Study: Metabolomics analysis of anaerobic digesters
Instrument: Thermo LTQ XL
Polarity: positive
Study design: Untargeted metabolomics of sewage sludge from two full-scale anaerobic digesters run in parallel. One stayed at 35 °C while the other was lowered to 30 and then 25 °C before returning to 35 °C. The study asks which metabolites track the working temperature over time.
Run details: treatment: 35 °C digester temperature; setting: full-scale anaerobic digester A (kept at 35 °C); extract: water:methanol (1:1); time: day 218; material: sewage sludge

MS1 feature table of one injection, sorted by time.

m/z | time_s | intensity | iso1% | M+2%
191.022 | 1070 | 7.6e3 | - | -
144.982 | 1070 | 5.8e4 | - | -
523.302 | 1070 | 1.7e4 | - | -
184.990 | 1070 | 9.8e3 | - | -
255.989 | 1070 | 9.2e3 | - | -
166.116 | 1071 | 9.6e3 | - | -
168.123 | 1071 | 8.4e3 | - | -
164.114 | 1072 | 4.7e4 | - | -
326.066 | 1072 | 1.4e4 | - | -
195.122 | 1072 | 8.3e3 | - | -
164.125 | 1072 | 8.2e3 | - | -
241.049 | 1073 | 2.2e4 | - | -
344.167 | 1073 | 2.0e4 | - | -
435.251 | 1073 | 1.7e4 | - | -
277.477 | 1073 | 9.0e3 | - | -
90.526 | 1073 | 8.7e3 | - | -
95.060 | 1073 | 7.8e3 | - | -
140.001 | 1075 | 3.7e5 | - | -
184.945 | 1075 | 8.3e3 | - | -
181.028 | 1077 | 3.3e5 | - | -
112.895 | 1078 | 1.8e4 | - | -
77.071 | 1078 | 1.8e4 | - | -
146.099 | 1078 | 1.5e4 | - | -
286.120 | 1078 | 1.5e4 | - | -
370.295 | 1078 | 1.5e4 | - | -
98.975 | 1078 | 1.5e4 | - | -
146.095 | 1078 | 1.2e4 | - | -
202.019 | 1078 | 8.7e3 | - | -
213.934 | 1079 | 9.6e3 | - | -
83.060 | 1079 | 8.9e3 | - | -
414.953 | 1080 | 1.1e4 | - | -
158.012 | 1081 | 7.5e4 | - | -
109.076 | 1081 | 1.1e4 | - | -
205.998 | 1081 | 8.0e3 | - | -
165.109 | 1082 | 2.8e5 | - | -
183.061 | 1083 | 1.1e4 | - | -
164.123 | 1085 | 8.4e3 | - | -
64.015 | 1086 | 3.2e5 | - | -
182.947 | 1086 | 1.6e4 | - | -
207.159 | 1086 | 1.4e4 | - | -
87.091 | 1086 | 9.2e3 | - | -
326.067 | 1087 | 1.6e4 | - | -
282.014 | 1087 | 8.1e3 | - | -
323.954 | 1087 | 8.4e3 | - | -
83.060 | 1087 | 8.4e3 | - | -
99.091 | 1087 | 7.6e3 | - | -
131.162 | 1088 | 2.3e4 | - | -
158.984 | 1088 | 1.5e4 | - | -
286.122 | 1088 | 1.3e4 | - | -
98.965 | 1088 | 8.4e3 | - | -
286.121 | 1089 | 2.2e4 | - | -
204.015 | 1089 | 1.8e4 | - | -
286.106 | 1089 | 1.5e4 | - | -
185.974 | 1089 | 1.4e4 | - | -
268.103 | 1090 | 1.2e4 | - | -
181.028 | 1091 | 3.1e5 | - | -
64.015 | 1091 | 3.0e5 | - | -
74.096 | 1091 | 1.6e5 | - | -
192.141 | 1091 | 6.0e4 | - | -
164.121 | 1091 | 9.1e3 | - | -
158.987 | 1091 | 7.9e3 | - | -
286.107 | 1092 | 1.5e4 | - | -
146.093 | 1093 | 2.0e4 | - | -
109.076 | 1093 | 8.6e3 | - | -
306.264 | 1093 | 7.7e3 | - | -
288.117 | 1095 | 1.4e4 | - | -
166.106 | 1096 | 1.8e5 | - | -
419.276 | 1096 | 1.9e4 | - | -
112.896 | 1096 | 1.1e4 | - | -
205.998 | 1096 | 8.8e3 | - | -
158.153 | 1096 | 8.5e3 | - | -
165.109 | 1097 | 3.1e5 | 6 | -
64.015 | 1097 | 2.9e5 | - | -
139.991 | 1097 | 8.3e3 | - | -
237.979 | 1097 | 7.9e3 | - | -
200.996 | 1098 | 8.4e3 | - | -
158.012 | 1099 | 6.7e4 | - | -
243.287 | 1099 | 9.9e3 | - | -
87.091 | 1099 | 9.4e3 | - | -
158.996 | 1100 | 1.3e5 | - | -
164.106 | 1100 | 5.7e4 | - | -
164.114 | 1100 | 5.6e4 | - | -
325.073 | 1100 | 2.3e4 | - | -
200.028 | 1100 | 1.0e4 | - | -
82.970 | 1101 | 1.2e4 | - | -
139.990 | 1102 | 7.6e3 | - | -
195.122 | 1103 | 9.4e3 | - | -
164.107 | 1104 | 9.3e4 | - | -
286.107 | 1104 | 2.0e4 | - | -
455.346 | 1104 | 8.3e3 | - | -
166.116 | 1104 | 1.2e4 | - | -
227.001 | 1104 | 1.2e4 | - | -
98.975 | 1104 | 1.1e4 | - | -
66.149 | 1104 | 1.0e4 | - | -
168.122 | 1104 | 9.2e3 | - | -
344.166 | 1105 | 1.8e4 | - | -
200.018 | 1106 | 1.5e4 | - | -
391.284 | 1106 | 1.4e4 | - | -
200.019 | 1107 | 2.0e4 | - | -
326.067 | 1107 | 1.6e4 | - | -
217.049 | 1107 | 1.4e4 | - | -
294.928 | 1107 | 1.1e4 | - | -
114.892 | 1107 | 1.0e4 | - | -
146.094 | 1108 | 2.1e4 | - | -
81.987 | 1109 | 3.8e4 | - | -
164.140 | 1109 | 1.8e4 | - | -
223.989 | 1109 | 9.5e3 | - | -
289.112 | 1109 | 9.4e3 | - | -
325.068 | 1109 | 8.2e3 | - | -
330.336 | 1109 | 7.9e3 | - | -
77.071 | 1110 | 2.2e4 | - | -
164.079 | 1110 | 1.6e4 | - | -
80.993 | 1111 | 1.2e4 | - | -
163.132 | 1111 | 8.7e3 | - | -
297.965 | 1111 | 8.3e3 | - | -
507.328 | 1111 | 7.9e3 | - | -
164.095 | 1111 | 7.7e3 | - | -
140.001 | 1112 | 3.0e5 | - | -
326.068 | 1112 | 1.2e4 | - | -
79.990 | 1112 | 8.3e3 | - | -
274.274 | 1112 | 7.7e3 | - | -
164.115 | 1113 | 4.5e4 | - | -
354.941 | 1113 | 1.4e4 | - | -
158.985 | 1113 | 1.4e4 | - | -
114.091 | 1113 | 1.2e4 | - | -
158.153 | 1113 | 1.1e4 | - | -
138.937 | 1113 | 9.6e3 | - | -
204.016 | 1113 | 1.4e4 | - | -
163.956 | 1113 | 7.8e3 | - | -
370.332 | 1113 | 7.6e3 | - | -
112.896 | 1116 | 1.1e4 | - | -
64.015 | 1118 | 3.1e5 | - | -
164.106 | 1118 | 5.5e4 | - | -
294.929 | 1118 | 1.1e4 | - | -
202.027 | 1118 | 8.9e3 | - | -
165.050 | 1118 | 8.8e3 | - | -
130.159 | 1119 | 2.4e5 | - | -
167.110 | 1120 | 1.1e4 | - | -
256.950 | 1120 | 1.0e4 | - | -
241.528 | 1120 | 1.0e4 | - | -
105.042 | 1121 | 1.4e4 | - | -
213.934 | 1121 | 9.1e3 | - | -
184.990 | 1121 | 8.5e3 | - | -
114.091 | 1121 | 2.0e4 | - | -
200.019 | 1121 | 1.8e4 | - | -
358.368 | 1121 | 1.1e4 | - | -
136.940 | 1122 | 5.7e4 | - | -
286.107 | 1122 | 2.2e4 | - | -
326.067 | 1123 | 1.8e4 | - | -
458.347 | 1123 | 1.8e4 | - | -
118.086 | 1123 | 1.1e4 | - | -
193.143 | 1123 | 9.5e3 | - | -
237.978 | 1123 | 8.2e3 | - | -
194.578 | 1123 | 7.8e3 | - | -
140.001 | 1124 | 3.0e5 | - | -
165.109 | 1125 | 3.1e5 | - | -
286.106 | 1125 | 2.1e4 | - | -
286.120 | 1125 | 2.0e4 | - | -
77.071 | 1125 | 1.9e4 | - | -
323.954 | 1125 | 9.6e3 | - | -
138.938 | 1127 | 8.9e3 | - | -
297.965 | 1127 | 7.7e3 | - | -
81.987 | 1128 | 3.0e4 | - | -
164.125 | 1128 | 1.1e4 | - | -
455.347 | 1128 | 8.5e3 | - | -
287.116 | 1129 | 1.4e5 | 10 | -
200.026 | 1129 | 2.2e4 | - | -
183.047 | 1129 | 2.2e4 | - | -
61.047 | 1129 | 1.3e4 | - | -
305.087 | 1130 | 1.0e4 | - | -
338.967 | 1130 | 9.8e3 | - | -
212.086 | 1130 | 9.2e3 | - | -
158.996 | 1130 | 1.1e5 | - | -
207.993 | 1130 | 9.2e3 | - | -
398.002 | 1130 | 9.0e3 | - | -
168.122 | 1132 | 9.6e3 | - | -
83.060 | 1132 | 9.3e3 | - | -
183.061 | 1132 | 7.6e3 | - | -
326.068 | 1133 | 2.0e4 | - | -
306.263 | 1133 | 1.0e4 | - | -
200.027 | 1134 | 1.2e4 | - | -
109.076 | 1134 | 8.9e3 | - | -
237.979 | 1134 | 7.6e3 | - | -
195.122 | 1134 | 7.5e3 | - | -
268.103 | 1136 | 1.6e4 | - | -
146.094 | 1137 | 1.3e4 | - | -
267.172 | 1138 | 9.6e3 | - | -
324.061 | 1138 | 8.7e3 | - | -
155.154 | 1138 | 7.5e3 | - | -
64.015 | 1139 | 3.1e5 | - | -
146.093 | 1139 | 3.0e4 | - | -
325.072 | 1140 | 1.6e4 | - | -
502.373 | 1140 | 1.2e4 | - | -
523.302 | 1140 | 1.2e4 | - | -
274.273 | 1140 | 1.0e4 | - | -
164.106 | 1141 | 7.3e4 | - | -
158.985 | 1141 | 1.1e4 | - | -
164.971 | 1141 | 8.9e3 | - | -
166.116 | 1141 | 8.6e3 | - | -
192.141 | 1142 | 6.5e4 | - | -
